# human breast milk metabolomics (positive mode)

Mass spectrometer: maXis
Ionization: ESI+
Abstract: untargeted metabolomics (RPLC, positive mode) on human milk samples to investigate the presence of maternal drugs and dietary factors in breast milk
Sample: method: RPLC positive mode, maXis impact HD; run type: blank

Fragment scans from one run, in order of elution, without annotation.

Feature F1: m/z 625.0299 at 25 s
+++ (above 20% of base peak): [622.0292 623.0306]
++ (5-20%): [477.9881 540.0053 541.0090 558.0164]
+ (below 5%): [125.9908 269.9367 289.9436 331.9554 393.9696 413.9766 415.9731 455.9858 475.9934 559.0217]

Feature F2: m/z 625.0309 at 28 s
+++ (above 20% of base peak): [622.0278 623.0303]
++ (5-20%): [393.9701 475.9890 477.9887 540.0044 558.0128]
+ (below 5%): [289.9420 351.9601 413.9760 415.9723 455.9867 541.0085]

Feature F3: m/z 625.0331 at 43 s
+++ (above 20% of base peak): [622.0291 623.0313]
++ (5-20%): [477.9890 540.0040 558.0162]
+ (below 5%): [331.9525 393.9709 413.9755 415.9754 455.9883 475.9933 541.0076]

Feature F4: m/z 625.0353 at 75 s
+++ (above 20% of base peak): [622.0291 623.0312]
++ (5-20%): [393.9689 455.9851 477.9885 540.0040 541.0087 558.0150]
+ (below 5%): [291.9394 331.9542 413.9782 415.9702 475.9939]

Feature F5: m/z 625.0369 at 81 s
+++ (above 20% of base peak): [622.0291 623.0314]
++ (5-20%): [393.9702 475.9932 477.9893 540.0058 558.0142]
+ (below 5%): [289.9436 331.9524 413.9788 455.9867 476.9953 478.9906 541.0125]

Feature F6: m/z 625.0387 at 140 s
+++ (above 20% of base peak): [622.0284 623.0303]
++ (5-20%): [477.9898 540.0040 558.0144]
+ (below 5%): [245.9352 331.9527 351.9596 393.9717 413.9760 415.9773 455.9878 475.9936 478.9925 541.0076]

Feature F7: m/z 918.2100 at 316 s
+++ (above 20% of base peak): [83.9757 107.9670 114.0548 120.0808 129.1010 136.0747 147.1166 166.0803 168.1077 219.1425 226.0823 240.9218 259.1398 274.1606 455.8729 484.1793 744.0521 755.4058]

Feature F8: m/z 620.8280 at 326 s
+++ (above 20% of base peak): [393.9706 455.9857 475.9927 477.9893 540.0052 558.0154]
++ (5-20%): [287.9446 289.9406 291.9382 331.9569 351.9658 352.0166 352.9432 395.9669 413.9759 415.9706 457.9848 541.0100]

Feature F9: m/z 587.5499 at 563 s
+++ (above 20% of base peak): [587.5488]
++ (5-20%): [63.0880 153.0906 165.0191 168.8975 195.0994 200.8694 209.1284 248.1710 293.2496 301.2104 304.9514 316.9032 343.9655 365.1104 477.3502 479.3893 513.2219]

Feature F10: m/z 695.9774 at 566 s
+++ (above 20% of base peak): [86.0895 87.0450 144.0759 146.1183 157.1263 172.0991 173.1377 205.1324 226.9609 233.1789 261.1656 320.2249 346.7703 417.2461 459.2074 515.3149 675.4411 693.6208]

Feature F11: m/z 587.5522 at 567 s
+++ (above 20% of base peak): [587.5525]
++ (5-20%): [284.8134]
+ (below 5%): [109.1024 121.0947 157.0815 159.0935 190.9218 193.0923 250.8849 278.8889 281.1075 281.1808 454.0562 527.1555 529.3805 579.8414 584.3448 586.0444]

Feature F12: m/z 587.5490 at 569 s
+++ (above 20% of base peak): [587.5525]
+ (below 5%): [99.0785 102.0688 172.0934 184.8949 188.1007 189.1107 222.0934 315.0919 318.8681 323.2991 324.1933 337.8379 365.0968 369.1378 391.1691 506.7555 565.3914]

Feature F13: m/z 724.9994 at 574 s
+++ (above 20% of base peak): [87.0454 108.0858 117.0919 132.9912 137.1100 145.0854 184.8928 200.1204 203.1309 204.1371 215.1639 233.1760 261.1727 313.1978 385.2467 475.3110 515.3258 587.5610]

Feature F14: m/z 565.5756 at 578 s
+++ (above 20% of base peak): [282.2842 283.2870 299.3103 310.3154 311.3200]
++ (5-20%): [226.9560 281.3011 300.3145 309.3324 327.3442 328.3437 565.5784]
+ (below 5%): [158.9675 284.2944 306.1689 312.3259]

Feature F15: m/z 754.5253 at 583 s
+++ (above 20% of base peak): [51.9771 87.0453 109.0495 115.0821 117.0923 135.0053 175.1341 177.1144 200.1242 203.1315 226.9504 233.1778 261.1719 272.2657 343.2370 418.2557 589.4506 592.3788]

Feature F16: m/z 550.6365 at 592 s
+++ (above 20% of base peak): [550.6349]
++ (5-20%): [82.9492 107.9708 119.0611 139.0777 161.0292 177.1192 180.0286 184.8953 217.1994 231.0658 298.3485 299.3462 305.2128 309.3314 422.4563 447.2925 535.3029]

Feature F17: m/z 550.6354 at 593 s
+++ (above 20% of base peak): [550.6348]
++ (5-20%): [90.0622 90.9795 161.0294 175.0373 184.8923 184.9807 203.0648 209.9547 216.9244 229.0851 299.0732 313.2845 315.1556 381.0301 417.4261 541.6137 548.6086]

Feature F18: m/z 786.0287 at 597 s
+++ (above 20% of base peak): [87.0462 101.0582 175.1414 203.1318 215.1769 258.1723 300.6703 319.2107 332.1297 389.2611 417.2610 475.2942 533.3400 604.4147 651.4417 763.0322 783.4783 786.0339]

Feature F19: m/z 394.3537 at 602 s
+++ (above 20% of base peak): [134.0992 394.3540]
+ (below 5%): [106.0677 118.0764 128.9339 133.0893 135.1033 149.0257 158.9692 184.8865 203.0676 226.9559 233.2801 287.3004 322.2600 323.2677 324.2651 355.2598]

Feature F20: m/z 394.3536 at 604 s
+++ (above 20% of base peak): [134.0970 394.3554]
++ (5-20%): [135.1012 149.0520 184.8996 189.0119 213.0161 226.9615 236.9929 268.1200 277.7285 279.0353 322.1531 322.2578 380.3515]
+ (below 5%): [133.0931 186.1126 219.2524]

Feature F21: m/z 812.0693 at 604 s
+++ (above 20% of base peak): [87.0459 88.0500 117.0938 175.1353 200.1290 203.1308 204.1377 255.1617 261.1767 341.2013 417.2536 457.2831 475.2927 493.3376 515.3234 707.4733]
++ (5-20%): [226.9552 791.5387]

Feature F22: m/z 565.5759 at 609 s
+++ (above 20% of base peak): [281.3007 282.2842 283.2879 299.3106 309.3327 310.3169 311.3199 327.3438]
++ (5-20%): [226.9554 565.5758]
+ (below 5%): [149.0180 158.9684 172.0980 284.2876 300.3149 310.3842 328.3460 562.3440]

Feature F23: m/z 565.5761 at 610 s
+++ (above 20% of base peak): [281.3000 282.2849 283.2862 310.3158]
++ (5-20%): [226.9571 299.3112 300.3150 309.3336 311.3199 327.3403 328.3480 565.5781]
+ (below 5%): [70.8771 132.9884 134.1156 282.3480 284.2930 563.3183]

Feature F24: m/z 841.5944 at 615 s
+++ (above 20% of base peak): [87.0463 115.0757 117.0971 148.9841 200.1286 203.1322 204.1324 233.1829 261.1738 262.1826 292.2341 319.2139 341.1987 417.2552 475.2902 591.3842 650.4267 707.4745]

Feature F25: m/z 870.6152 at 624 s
+++ (above 20% of base peak): [86.9543 87.0474 108.0888 116.0784 145.0877 159.1423 200.1291 203.1315 204.1373 261.1738 341.1985 377.2528 404.2557 417.2554 533.3430 707.5032 708.4748 867.5862]

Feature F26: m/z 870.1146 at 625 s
+++ (above 20% of base peak): [87.0465 101.0944 145.0879 175.1360 203.1329 226.9590 229.1459 233.1773 261.1772 287.2066 291.2159 313.2076 319.2127 475.3005 533.3439 533.3929 707.4824 766.5288]

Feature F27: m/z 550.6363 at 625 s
+++ (above 20% of base peak): [158.9677 550.6390]
++ (5-20%): [107.9701 163.0087 177.1680 217.0331 237.1140 254.1064 259.0168 259.1295 259.9294 298.3521 366.1584 505.4429 519.8178 527.0808 528.3549 547.3492]

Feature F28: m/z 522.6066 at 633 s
+++ (above 20% of base peak): [148.9859 522.6087]
++ (5-20%): [90.9758 130.0742 158.9670 171.1554 172.1073 177.1187 182.8969 184.8949 212.0962 216.9292 233.1772 263.1729 298.3481 316.1978 353.1490 386.9942]

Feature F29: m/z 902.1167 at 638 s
+++ (above 20% of base peak): [87.0457 175.1395 203.1326 902.1142]
++ (5-20%): [89.0503 90.9815 99.0838 107.9690 200.1270 203.7768 261.1731 287.1931 341.1950 342.2153 359.2068 582.6387 708.4713 886.5970]

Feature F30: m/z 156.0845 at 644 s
+++ (above 20% of base peak): [156.0849]
++ (5-20%): [61.9762 78.0313 80.0548 86.0595 103.0586 104.0539 116.0614 128.0679 129.0697 141.0685 145.0676 154.0741]

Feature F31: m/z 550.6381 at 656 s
+++ (above 20% of base peak): [550.6389]
++ (5-20%): [158.9681 298.3560]
+ (below 5%): [86.0004 87.0451 132.9877 150.0682 162.9982 171.0488 172.0964 179.0594 226.9541 251.7958 315.1523 337.1118 369.1692 485.3699 548.5338]

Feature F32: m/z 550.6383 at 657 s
+++ (above 20% of base peak): [550.6389]
++ (5-20%): [90.9794 120.9319 148.9890 163.0007 176.0426 216.0501 298.3527 547.3552]
+ (below 5%): [133.0909 181.9518 189.0548 254.1006 283.2785 299.2083 342.2446 429.2833 493.2628]

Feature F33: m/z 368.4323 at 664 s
+++ (above 20% of base peak): [368.4312]
++ (5-20%): [101.0643 140.9762 148.9858 172.0980 177.0382 207.1072 213.0190 221.1638 231.0951 268.2730 283.0943 293.0672 302.2112 320.2329 321.2190 325.3307 335.2982]

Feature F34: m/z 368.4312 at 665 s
+++ (above 20% of base peak): [163.0016 368.4322]
++ (5-20%): [73.9352 122.0404 132.9898 135.0042 137.1365 143.0631 162.1376 172.1136 206.0899 237.1121 242.1833 250.1674 293.0296 301.2186 324.3288 330.2739]

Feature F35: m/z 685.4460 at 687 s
+++ (above 20% of base peak): [685.4460]
+ (below 5%): [117.0954 134.0984 266.1440 440.2201 489.8238 495.2751 496.2789 497.2729 509.8257 552.3378 553.3417 579.8284 608.4007 609.4092 665.4623 683.4088 683.4512]

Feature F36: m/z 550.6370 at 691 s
+++ (above 20% of base peak): [550.6373]
++ (5-20%): [261.1093 298.3506]
+ (below 5%): [102.0939 148.9863 159.9716 217.0852 218.0938 311.6608 315.1940 319.3402 355.7905 487.4031 539.3348 548.3079 548.3409 548.4581 548.6251]

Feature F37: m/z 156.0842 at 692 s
+++ (above 20% of base peak): [156.0842]
++ (5-20%): [77.0403 80.0561 114.0418 116.0631 121.0978 128.0743 129.0725 130.0444 143.0720 154.0684 154.1451]
+ (below 5%): [57.0738 104.0474 125.1080 127.0559 130.0671]

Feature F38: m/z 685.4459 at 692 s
+++ (above 20% of base peak): [87.0489 203.1328 343.2226 685.4442]
++ (5-20%): [135.0054 158.9674 186.1312 257.2021 283.0336 365.7580 371.2772 415.2773 417.2457 533.3372 569.8870 597.3975 655.9529 683.5373]

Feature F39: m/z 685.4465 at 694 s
+++ (above 20% of base peak): [685.4465]
++ (5-20%): [87.0456 107.9708 133.0837 155.0767 173.1293 177.1146 213.0144 233.1736 235.1325 241.1108 299.2048 343.2299 346.9410 481.3263 548.3509 561.5232 683.4657]

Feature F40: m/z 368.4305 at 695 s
+++ (above 20% of base peak): [368.4297]
++ (5-20%): [97.0677 123.0415 135.0054 149.0978 162.9987 172.1004 189.0580 197.0814 213.0092 217.0851 239.0964 285.0940 301.1476 303.1118 320.3426 321.1591 366.2462]

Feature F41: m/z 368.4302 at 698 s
+++ (above 20% of base peak): [163.0019 368.4309]
++ (5-20%): [96.0907 109.1056 123.0458 148.9813 163.1296 183.1437 210.1358 251.1678 257.9899 268.2671 309.2298 314.2064 324.3339 325.2153 325.3433 329.8653]

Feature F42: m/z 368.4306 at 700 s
+++ (above 20% of base peak): [368.4296]
++ (5-20%): [70.9204 87.0466 125.0960 135.1369 163.0025 179.0715 185.1207 185.8950 191.0774 232.1089 237.1175 274.1185 295.1559 299.2854 324.3303 329.2045 349.2733]

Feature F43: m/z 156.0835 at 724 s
+++ (above 20% of base peak): [154.0676 156.0827]
++ (5-20%): [77.0435 78.0465 86.0626 104.0491 112.0999 126.0469 127.0577 128.0653 128.9784 129.0484 144.8368 154.1467]
+ (below 5%): [130.0757]

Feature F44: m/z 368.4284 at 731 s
+++ (above 20% of base peak): [368.4284]
++ (5-20%): [107.9828 116.0541 122.1013 123.1182 135.0053 149.0245 162.9969 184.8905 217.1224 227.1475 255.0029 268.2674 293.1678 301.1344 302.1874 304.3094 329.2616]

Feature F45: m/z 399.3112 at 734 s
+++ (above 20% of base peak): [296.3021 399.3145]
++ (5-20%): [107.9674 123.1204 135.0002 155.1429 161.0260 175.1063 177.0182 184.9850 271.2195 285.1868 299.0887 311.2910 341.1913 379.3199 397.2904 397.3380]

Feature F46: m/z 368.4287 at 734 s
+++ (above 20% of base peak): [368.4277]
++ (5-20%): [109.1031 123.0079 137.1339 141.1382 148.9866 151.1773 158.9642 172.9900 198.9995 211.2141 230.9892 231.0972 268.2688 299.1624 301.2308 324.3455 354.2794]

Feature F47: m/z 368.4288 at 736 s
+++ (above 20% of base peak): [368.4286]
++ (5-20%): [133.9997 135.0048 158.1282 165.0029 196.1737 213.0235 247.0975 268.2660 298.1337 301.1841 302.1319 302.2252 309.1307 324.3419 325.1515 328.2306 366.1784]

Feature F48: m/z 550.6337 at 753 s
+++ (above 20% of base peak): [550.6326]
++ (5-20%): [298.3527 315.1986]
+ (below 5%): [87.0405 92.9843 97.1080 101.0613 123.9440 151.0790 158.0927 172.1032 200.1305 239.0884 310.3542 345.1339 346.9324 446.7343 548.3796]

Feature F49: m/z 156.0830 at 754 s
+++ (above 20% of base peak): [156.0831]
++ (5-20%): [77.0380 80.0486 86.0622 103.0534 104.0616 115.0583 121.0884 126.1134 128.0600 129.0674 130.0094 130.0865 154.0672]
+ (below 5%): [56.9277 143.0761]

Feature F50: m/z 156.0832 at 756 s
+++ (above 20% of base peak): [156.0831]
++ (5-20%): [77.0380 80.0518 90.9787 95.0719 103.0555 104.0507 117.0603 118.0668 128.0635 128.0833 129.0684 146.0625 153.0524 154.0598 154.1438]

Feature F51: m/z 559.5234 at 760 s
+++ (above 20% of base peak): [559.5215]
++ (5-20%): [90.9790 107.9679 207.1110 336.1601 513.3830 556.5903 557.4413 557.4753]
+ (below 5%): [120.9853 151.0741 162.9990 254.9448 259.1996 284.9626 292.1429 343.1758 556.3728]

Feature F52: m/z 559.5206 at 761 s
+++ (above 20% of base peak): [559.5233]
++ (5-20%): [288.9200]
+ (below 5%): [90.9778 90.9919 109.1069 123.0405 148.9821 163.0018 176.0671 180.0912 200.9525 217.0410 258.1062 355.2198 399.2433 413.3021 455.0961 520.9639]

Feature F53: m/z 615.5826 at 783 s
+++ (above 20% of base peak): [615.5831]
++ (5-20%): [111.1195 243.9448 343.2271 613.4216]
+ (below 5%): [90.9746 125.0549 177.1114 199.0011 200.0624 259.1284 260.9427 275.1306 299.1280 344.2250 373.9308 546.4893 569.3876]

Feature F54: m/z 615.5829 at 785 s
+++ (above 20% of base peak): [615.5813]
+ (below 5%): [90.9745 158.9651 159.1361 163.0023 191.0288 217.0387 271.9480 287.1519 311.3063 315.1833 343.2238 437.0592 525.4771 549.3132 613.3293 613.4260 613.6104]

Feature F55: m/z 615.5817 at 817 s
+++ (above 20% of base peak): [615.5820]
++ (5-20%): [124.9854 158.9640 175.9577 245.1209 343.2198 344.2254 382.1848 573.3884 613.5494]
+ (below 5%): [90.9780 103.0547 148.9816 173.0169 231.1021 371.1724 475.0770 612.9091]

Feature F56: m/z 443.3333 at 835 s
+++ (above 20% of base peak): [90.9753 170.9663 202.1096 443.3349]
++ (5-20%): [84.9237 87.0471 161.1122 215.1002 235.1315 244.1068 246.1110 253.1554 310.0921 328.2588 329.1670 341.1929 341.2456 399.2370]

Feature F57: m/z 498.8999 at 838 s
+++ (above 20% of base peak): [90.9779 158.9657 172.0977 226.9500 227.9539]
++ (5-20%): [107.1175 107.9700 119.0178 120.9864 122.0359 159.9693 161.0239 162.0142 206.0918 305.0477 310.2076 360.1468 496.3245]

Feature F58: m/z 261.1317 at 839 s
+++ (above 20% of base peak): [145.0776 161.1248 189.0872 261.1310]
++ (5-20%): [91.0632 107.9689 122.0649 131.0475 133.0638 136.0305 138.0620 148.0847 164.0702 164.1103 175.0357 188.0884 218.0988 245.1541]

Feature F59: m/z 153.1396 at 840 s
+++ (above 20% of base peak): [153.1409]
++ (5-20%): [80.0496 96.0805 98.0811 111.0922 125.1102 126.1055 126.8790 128.0657 134.0969 137.1061]
+ (below 5%): [96.0639 110.0526 123.0923]
